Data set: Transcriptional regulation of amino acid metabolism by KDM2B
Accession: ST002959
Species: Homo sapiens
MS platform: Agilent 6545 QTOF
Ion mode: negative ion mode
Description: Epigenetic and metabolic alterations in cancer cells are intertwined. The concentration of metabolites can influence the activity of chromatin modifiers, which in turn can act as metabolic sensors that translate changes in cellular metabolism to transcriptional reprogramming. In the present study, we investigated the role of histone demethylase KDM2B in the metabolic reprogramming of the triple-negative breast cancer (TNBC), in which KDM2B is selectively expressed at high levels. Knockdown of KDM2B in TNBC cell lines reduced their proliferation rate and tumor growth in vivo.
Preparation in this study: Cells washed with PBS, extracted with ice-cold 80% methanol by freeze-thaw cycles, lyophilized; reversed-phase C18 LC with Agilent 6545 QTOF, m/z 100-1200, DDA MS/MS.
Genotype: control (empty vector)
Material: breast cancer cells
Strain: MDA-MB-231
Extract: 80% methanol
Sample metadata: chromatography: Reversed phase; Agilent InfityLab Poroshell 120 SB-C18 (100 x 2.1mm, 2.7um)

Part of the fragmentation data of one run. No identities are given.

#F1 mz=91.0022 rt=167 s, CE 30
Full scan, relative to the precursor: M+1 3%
# Vs >50%
69.718
# M 4-15%
71.527, 72.992, 77.080

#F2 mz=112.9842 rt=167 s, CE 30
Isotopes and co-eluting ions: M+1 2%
# Vs >50%
68.994
# M 4-15%
112.984

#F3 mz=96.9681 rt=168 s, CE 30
# Vs >50%
78.957

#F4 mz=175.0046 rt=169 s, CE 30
# Vs >50%
146.959
# S 15-50%
72.992, 100.007, 101.004, 145.029, 146.026
# M 4-15%
71.012, 75.008, 117.035, 118.965, 130.943

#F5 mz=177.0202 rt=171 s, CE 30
# Vs >50%
78.957, 101.004
# S 15-50%
146.026, 158.925, 175.004
# M 4-15%
100.008, 131.014, 133.030, 141.867

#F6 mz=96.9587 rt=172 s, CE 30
# Vs >50%
78.957, 96.958

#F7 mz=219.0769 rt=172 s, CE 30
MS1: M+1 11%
# Vs >50%
157.077
# S 15-50%
219.076
# M 4-15%
101.004, 112.984, 158.079, 175.087, 201.067

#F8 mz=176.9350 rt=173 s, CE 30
# Vs >50%
101.004
# S 15-50%
78.957, 146.026, 158.925, 175.004, 176.935
# M 4-15%
100.008, 131.015, 133.029, 141.867

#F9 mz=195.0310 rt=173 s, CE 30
# Vs >50%
160.840
# M 4-15%
89.004, 130.991

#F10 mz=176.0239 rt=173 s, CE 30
# Vs >50%
78.958, 101.004, 146.026
# S 15-50%
100.008, 146.959, 158.925
# M 4-15%
72.992, 75.007, 131.014, 133.030, 145.029, 174.007

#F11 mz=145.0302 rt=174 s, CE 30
# Vs >50%
145.030
# S 15-50%
87.024, 101.004
# M 4-15%
102.910, 136.923

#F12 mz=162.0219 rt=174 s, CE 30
# Vs >50%
101.004
# S 15-50%
84.044, 86.009, 87.005, 116.998, 117.998, 118.991, 162.018
# M 4-15%
58.993, 72.992, 75.007, 157.862
